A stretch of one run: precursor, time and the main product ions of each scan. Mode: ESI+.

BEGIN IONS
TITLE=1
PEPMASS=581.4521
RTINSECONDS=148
59.063 12
136.929 1
184.077 1
301.140 13
302.146 21
303.149 14
327.227 1
379.231 1
403.195 1
404.187 1
437.204 1
439.334 3
439.365 1
440.346 11
440.376 1
459.216 2
459.235 1
460.219 16
519.224 1
520.230 2
520.264 4
521.211 1
521.277 30
540.233 3
563.346 1
563.370 1
563.446 1
581.453 100
END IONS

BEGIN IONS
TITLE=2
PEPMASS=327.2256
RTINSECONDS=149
59.063 1
62.062 2
98.985 8
127.057 1
152.061 3
153.067 1
155.081 1
168.058 1
174.989 4
179.142 1
215.025 4
223.097 1
228.100 2
229.101 1
233.028 1
250.990 1
251.003 4
251.050 2
267.143 1
285.164 1
286.175 1
309.244 1
309.287 1
310.141 1
310.227 1
310.286 5
310.309 4
327.227 100
END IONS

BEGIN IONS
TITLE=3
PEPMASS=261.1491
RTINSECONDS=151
97.063 4
98.976 100
99.980 34
121.103 5
140.006 14
141.004 15
141.043 5
158.998 39
159.034 22
159.996 3
160.035 12
201.062 18
226.189 19
244.204 3
261.151 24
END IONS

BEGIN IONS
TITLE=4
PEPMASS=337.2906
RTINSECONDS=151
59.063 49
99.065 2
263.265 1
279.093 3
337.291 100
END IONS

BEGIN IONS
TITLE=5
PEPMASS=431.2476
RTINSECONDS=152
59.065 3
367.297 2
371.224 100
372.232 3
382.303 3
385.317 4
395.308 4
413.305 3
431.247 9
END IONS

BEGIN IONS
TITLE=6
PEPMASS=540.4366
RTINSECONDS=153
133.085 2
149.096 2
165.089 6
177.111 1
189.090 2
191.107 16
193.088 2
207.100 3
209.117 3
211.096 4
235.098 4
253.107 19
271.114 5
327.196 1
505.386 3
505.431 1
522.416 2
523.403 47
540.429 100
END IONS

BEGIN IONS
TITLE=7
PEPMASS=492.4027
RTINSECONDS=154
60.084 3
101.108 2
101.113 2
102.128 89
149.024 3
251.040 8
295.202 6
301.142 7
307.107 20
353.262 4
362.188 5
363.173 65
369.239 3
372.239 4
391.276 2
391.295 2
411.108 8
419.238 45
419.281 4
425.105 3
432.215 2
432.239 9
433.268 3
457.310 4
457.352 4
475.300 100
475.349 3
492.404 83
END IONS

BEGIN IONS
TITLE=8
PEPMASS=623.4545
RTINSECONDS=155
89.061 2
117.090 1
133.083 4
177.114 3
184.072 4
185.072 1
221.137 3
265.153 1
313.310 2
328.081 1
341.303 1
345.140 1
391.288 2
413.275 1
482.354 8
502.817 2
519.192 2
527.237 1
528.219 1
561.205 1
563.192 1
563.392 1
605.366 1
605.406 1
614.938 9
614.963 2
615.442 5
623.452 100
END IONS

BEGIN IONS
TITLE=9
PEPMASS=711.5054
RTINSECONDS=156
74.095 6
133.085 2
184.076 1
295.188 2
295.203 3
301.143 3
353.264 7
377.319 4
381.300 17
397.281 1
413.257 17
429.240 3
429.260 4
433.320 3
528.369 3
610.204 2
649.227 5
651.437 2
651.474 40
651.503 13
653.504 7
660.721 2
660.935 2
661.517 3
693.406 3
702.991 8
709.185 5
711.506 100
END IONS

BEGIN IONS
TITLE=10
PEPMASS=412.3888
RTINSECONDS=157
59.063 37
88.112 5
102.127 1
109.100 1
129.128 1
134.074 3
175.155 2
189.165 2
201.122 3
236.202 3
256.264 12
324.319 3
324.339 3
327.260 2
353.275 2
363.288 10
371.223 3
376.317 1
376.328 3
377.335 16
394.288 9
394.369 5
395.104 1
395.309 12
395.341 8
395.357 2
395.382 15
412.390 100
END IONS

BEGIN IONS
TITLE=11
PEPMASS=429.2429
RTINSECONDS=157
59.064 10
295.194 52
309.211 8
351.232 3
368.987 2
369.125 2
369.232 7
369.253 2
371.238 2
380.321 7
411.325 4
412.363 2
429.246 100
END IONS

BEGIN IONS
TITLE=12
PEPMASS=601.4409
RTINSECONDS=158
59.062 1
89.060 2
133.085 4
177.110 3
178.119 1
199.128 1
221.139 2
309.197 1
313.300 1
313.318 1
356.219 1
357.339 1
363.779 1
412.319 1
413.271 1
416.243 1
416.266 1
425.328 2
426.330 2
453.366 2
454.351 2
454.373 1
560.127 1
584.461 2
592.924 13
593.433 8
599.529 1
601.444 100
END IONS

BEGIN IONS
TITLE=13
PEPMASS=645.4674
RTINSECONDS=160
59.063 1
89.061 2
133.086 4
177.111 3
221.134 1
221.140 1
295.319 1
313.313 1
315.223 2
353.227 2
364.311 1
367.219 2
367.247 1
367.288 2
454.371 2
460.266 1
469.356 1
482.370 1
504.368 1
507.414 1
585.187 1
610.409 1
610.444 4
628.473 2
636.949 6
637.455 2
643.390 1
645.472 100
END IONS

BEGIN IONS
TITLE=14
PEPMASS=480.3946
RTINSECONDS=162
88.112 35
89.115 18
90.124 3
167.991 23
181.954 2
207.028 3
223.068 2
281.155 5
321.207 2
346.217 6
362.352 3
406.175 6
414.255 3
427.361 3
436.264 6
439.283 3
439.318 80
445.350 9
445.375 4
462.243 13
462.263 2
463.398 21
480.397 100
END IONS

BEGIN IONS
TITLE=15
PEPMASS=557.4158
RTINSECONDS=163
89.061 4
133.086 7
177.110 5
221.137 3
251.092 1
252.094 1
265.160 2
279.095 2
279.178 2
279.282 1
301.126 1
313.307 2
357.325 1
357.348 1
371.219 1
372.234 3
428.264 2
436.771 2
513.211 1
522.384 4
539.436 1
540.398 2
540.432 1
548.900 22
549.386 2
549.405 5
555.639 1
557.416 100
END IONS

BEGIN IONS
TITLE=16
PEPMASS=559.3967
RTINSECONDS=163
59.063 13
113.065 1
281.123 1
291.156 1
292.162 2
341.203 1
401.270 1
403.216 2
412.311 1
426.335 1
453.234 1
463.226 1
474.346 1
476.020 2
485.225 3
497.174 1
499.217 1
499.269 1
499.301 2
524.386 1
524.412 1
524.443 1
525.869 1
527.416 1
529.159 1
542.430 1
542.455 1
559.399 100
END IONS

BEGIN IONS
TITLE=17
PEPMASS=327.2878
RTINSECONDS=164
59.066 38
67.054 16
83.085 12
88.114 25
95.088 24
98.984 100
109.103 17
147.126 16
152.063 62
153.077 42
174.992 78
175.008 13
184.096 22
215.016 19
215.035 40
228.096 20
229.097 20
233.043 15
251.001 88
251.050 88
267.053 16
277.261 27
286.151 17
286.172 25
295.274 34
309.200 52
310.192 29
310.200 12
END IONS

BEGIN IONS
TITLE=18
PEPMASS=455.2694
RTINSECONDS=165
59.062 6
321.210 83
395.182 2
395.245 22
413.266 10
414.269 68
437.342 2
455.269 100
END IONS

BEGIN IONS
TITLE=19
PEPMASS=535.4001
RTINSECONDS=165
71.088 1
85.101 1
89.061 4
131.068 2
133.085 8
177.112 5
181.087 1
199.126 2
221.136 1
240.141 1
243.150 1
265.165 2
313.323 2
341.768 2
353.220 1
357.337 5
406.247 3
414.754 2
415.258 1
419.236 3
440.132 1
475.273 1
475.302 1
475.347 2
526.886 30
527.387 5
533.700 2
535.398 100
END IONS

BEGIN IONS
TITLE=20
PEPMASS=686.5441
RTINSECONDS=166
113.132 2
149.022 25
167.034 6
205.085 7
261.144 2
279.160 25
391.284 76
408.310 4
669.508 8
669.535 3
686.539 100
END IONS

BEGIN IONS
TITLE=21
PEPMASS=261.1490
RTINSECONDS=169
98.977 100
99.979 41
140.000 18
141.005 26
158.988 10
158.999 10
159.028 38
160.032 42
178.094 14
201.024 18
201.057 5
219.128 15
220.070 15
226.176 25
244.135 16
244.165 16
END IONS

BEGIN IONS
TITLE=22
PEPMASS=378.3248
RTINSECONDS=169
81.069 1
88.113 1
100.070 1
100.111 9
119.084 1
121.101 1
123.115 12
151.098 4
173.120 1
218.059 3
255.981 3
256.962 5
257.969 4
276.936 1
285.124 1
295.185 3
297.008 2
337.298 3
341.786 2
343.095 2
343.306 3
343.323 1
360.305 4
361.284 6
361.325 7
361.338 6
378.322 100
END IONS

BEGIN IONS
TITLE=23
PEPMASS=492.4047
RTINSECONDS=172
60.082 2
101.109 4
102.128 100
149.024 3
251.049 9
301.146 3
307.111 14
320.329 10
338.340 7
363.171 39
418.299 4
419.234 19
419.261 4
451.317 3
457.181 3
474.325 5
475.301 49
475.367 3
483.868 8
492.398 85
END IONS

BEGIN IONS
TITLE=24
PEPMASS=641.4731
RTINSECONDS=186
59.063 5
149.023 12
150.025 3
205.086 10
206.089 6
251.132 1
279.161 29
280.161 19
296.180 1
297.133 1
297.182 2
297.237 1
301.139 5
327.285 2
328.300 3
335.122 3
335.133 2
345.296 3
346.306 1
357.315 2
363.284 9
404.276 1
413.278 2
439.320 1
567.268 2
581.343 1
606.443 1
641.472 100
END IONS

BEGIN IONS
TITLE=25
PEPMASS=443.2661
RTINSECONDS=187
84.082 3
123.116 7
256.262 11
309.209 42
322.309 4
323.225 100
378.369 3
383.247 26
425.373 43
443.268 62
END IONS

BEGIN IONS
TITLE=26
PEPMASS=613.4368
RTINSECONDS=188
59.062 11
300.180 6
301.134 12
301.155 8
329.240 78
329.261 6
335.125 100
429.985 5
488.050 4
488.071 5
596.492 8
613.442 86
END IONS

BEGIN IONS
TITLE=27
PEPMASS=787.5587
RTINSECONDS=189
184.074 1
309.210 16
383.247 7
397.294 1
401.261 4
443.269 65
635.499 5
653.507 7
667.520 6
727.537 26
787.559 100
END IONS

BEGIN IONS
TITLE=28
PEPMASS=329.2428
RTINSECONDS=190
98.985 2
149.023 1
174.992 2
176.994 1
270.155 1
312.323 11
313.139 1
329.242 100
END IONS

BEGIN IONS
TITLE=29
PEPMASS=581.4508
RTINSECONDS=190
59.063 10
301.130 2
301.143 6
302.151 6
303.134 4
303.150 7
367.280 2
461.186 1
521.221 1
563.440 2
581.449 100
END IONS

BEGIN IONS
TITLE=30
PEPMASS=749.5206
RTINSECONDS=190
367.281 10
391.223 4
405.233 10
405.296 7
405.354 2
465.251 17
615.459 10
629.478 47
689.499 86
749.521 100
END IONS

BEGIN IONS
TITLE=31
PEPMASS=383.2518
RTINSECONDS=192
301.141 9
323.227 100
324.225 2
365.325 2
383.255 31
END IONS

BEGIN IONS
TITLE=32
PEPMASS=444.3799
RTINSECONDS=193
59.063 38
257.258 1
309.217 1
310.217 3
323.226 9
324.229 31
325.230 1
355.302 1
363.288 2
363.346 1
383.250 1
384.256 4
384.281 3
409.358 1
426.357 1
426.381 3
427.334 1
427.380 2
444.379 100
END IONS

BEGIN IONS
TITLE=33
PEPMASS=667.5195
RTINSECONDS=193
301.135 2
309.207 12
323.225 54
323.316 7
341.233 1
351.310 3
372.311 2
383.247 5
413.252 1
552.502 3
607.391 3
607.496 55
667.515 100
END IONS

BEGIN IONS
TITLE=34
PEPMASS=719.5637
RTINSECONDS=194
184.073 5
301.150 2
329.151 4
329.241 21
413.267 100
604.542 8
659.505 7
675.494 11
717.253 3
END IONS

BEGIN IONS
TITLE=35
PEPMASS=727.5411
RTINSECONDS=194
309.209 8
323.228 33
383.250 5
413.261 3
443.269 14
607.498 44
667.519 100
727.537 23
END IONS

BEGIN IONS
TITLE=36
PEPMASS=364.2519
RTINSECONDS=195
57.073 3
81.070 2
86.073 3
88.112 3
89.062 5
99.048 2
133.087 4
149.021 10
150.023 5
151.096 23
251.041 5
252.047 6
255.256 3
263.258 3
281.164 6
311.251 4
323.226 95
323.313 100
329.206 6
329.234 3
329.249 5
329.298 11
341.231 3
346.323 5
347.177 4
347.254 4
347.313 42
END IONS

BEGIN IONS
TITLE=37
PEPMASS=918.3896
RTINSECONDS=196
767.287 5
783.291 3
807.320 19
901.363 100
918.392 24
END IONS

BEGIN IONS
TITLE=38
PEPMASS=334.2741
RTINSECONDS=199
57.037 5
57.073 4
71.087 4
75.046 7
85.102 3
93.055 9
107.072 2
175.147 3
299.291 3
317.251 4
317.304 100
334.276 13
END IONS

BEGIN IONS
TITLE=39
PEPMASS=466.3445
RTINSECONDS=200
59.063 100
87.041 3
93.068 3
136.041 9
137.130 8
149.129 3
294.302 2
294.315 8
301.141 5
302.148 2
312.320 5
324.218 2
348.332 3
365.240 2
383.246 2
406.224 5
406.288 3
407.327 3
408.293 98
425.205 3
425.329 17
431.322 4
431.347 3
434.344 4
448.392 11
449.315 3
449.370 10
449.394 15
END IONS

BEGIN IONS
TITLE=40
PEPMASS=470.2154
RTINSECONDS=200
88.112 1
113.060 4
135.118 1
180.938 3
197.965 2
198.047 2
199.052 2
200.060 1
247.135 3
267.113 1
335.179 51
337.190 3
349.242 1
350.249 5
410.284 2
435.343 1
435.388 1
453.228 4
453.357 5
453.406 2
470.216 100
END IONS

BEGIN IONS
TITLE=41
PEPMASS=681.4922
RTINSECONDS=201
89.062 1
133.086 3
177.112 3
221.141 1
265.166 1
309.192 1
341.343 2
344.353 1
385.369 1
403.333 1
538.328 1
547.350 1
573.352 1
621.319 1
621.384 1
623.515 1
646.473 1
664.456 1
664.488 1
672.982 12
673.486 2
679.323 1
679.810 1
681.493 100
END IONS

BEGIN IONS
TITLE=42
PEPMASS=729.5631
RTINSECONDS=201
149.024 4
184.071 8
301.133 2
339.175 3
339.287 15
391.284 8
392.289 8
392.310 3
413.267 100
451.353 2
729.561 86
END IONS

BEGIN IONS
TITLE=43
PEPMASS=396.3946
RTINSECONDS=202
59.063 100
88.112 2
118.086 4
212.235 2
214.249 3
228.270 4
295.194 3
338.336 2
338.355 2
351.342 3
355.228 3
355.257 6
361.247 2
361.294 6
364.279 4
378.298 4
378.354 6
379.291 2
379.317 3
396.394 95
END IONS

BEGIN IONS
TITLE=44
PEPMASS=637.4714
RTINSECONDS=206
89.060 3
117.090 1
133.086 5
177.112 3
199.123 1
221.137 2
265.163 1
309.189 1
341.342 1
353.219 1
355.793 1
377.803 1
385.365 1
397.242 1
494.302 1
502.816 1
503.310 1
620.439 1
628.955 14
629.457 6
635.424 1
637.467 100
END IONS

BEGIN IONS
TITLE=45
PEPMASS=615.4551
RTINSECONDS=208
71.087 1
89.061 3
133.085 5
155.100 1
177.111 4
199.126 1
221.136 2
243.149 1
265.167 1
309.188 1
341.344 2
353.215 1
355.796 1
385.369 1
397.243 1
440.343 1
468.381 1
472.283 1
480.794 1
481.303 1
529.326 1
555.274 1
606.942 16
607.442 7
608.398 1
613.499 1
615.454 100
END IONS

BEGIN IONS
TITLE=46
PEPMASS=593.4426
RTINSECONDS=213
85.101 1
89.060 4
133.084 5
155.098 1
177.111 4
199.124 1
221.137 2
243.151 1
265.165 1
297.316 1
309.192 1
341.340 2
353.218 1
355.789 1
385.368 2
397.236 1
450.273 1
458.788 2
459.285 1
547.329 1
562.917 1
576.408 1
584.930 18
585.431 8
591.349 1
591.547 1
593.440 100
END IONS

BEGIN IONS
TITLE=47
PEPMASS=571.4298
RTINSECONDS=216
59.063 1
89.060 4
133.085 7
177.111 5
199.125 1
221.136 2
265.164 1
293.203 1
309.184 1
341.340 2
353.224 1
377.806 1
385.367 2
397.231 1
413.266 5
428.253 1
436.779 2
437.278 1
441.277 1
485.311 1
503.320 1
536.449 1
547.317 1
554.406 1
562.915 25
563.418 9
569.605 1
571.429 100
END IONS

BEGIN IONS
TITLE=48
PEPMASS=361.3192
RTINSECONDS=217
59.062 10
67.054 5
71.085 2
72.099 5
101.025 3
102.126 9
105.033 17
106.043 4
123.118 10
143.070 3
163.078 55
164.077 65
214.954 4
231.009 9
240.987 23
256.997 7
278.159 7
301.065 32
301.117 17
301.143 100
302.145 22
302.169 5
326.307 3
344.160 38
344.295 20
END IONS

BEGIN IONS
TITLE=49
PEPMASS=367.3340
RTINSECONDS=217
81.074 3
88.113 100
89.116 34
95.086 2
131.085 3
133.107 2
143.083 3
145.104 5
159.115 8
175.157 2
263.016 2
279.100 2
280.094 6
280.164 2
301.136 3
322.296 4
322.312 6
END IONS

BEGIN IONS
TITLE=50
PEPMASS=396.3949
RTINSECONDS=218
59.063 100
88.112 8
101.105 3
118.105 9
135.115 3
229.078 5
264.971 3
295.181 3
379.240 9
379.287 7
379.318 8
END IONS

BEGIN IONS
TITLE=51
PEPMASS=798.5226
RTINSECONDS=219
149.023 18
167.033 6
184.073 2
261.147 3
279.159 9
391.284 100
408.309 5
780.525 6
798.533 77
END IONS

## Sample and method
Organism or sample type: Mus musculus
Sample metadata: genotype: RAGE knockout; method: QTOF positive mode; material: macrophages
Study: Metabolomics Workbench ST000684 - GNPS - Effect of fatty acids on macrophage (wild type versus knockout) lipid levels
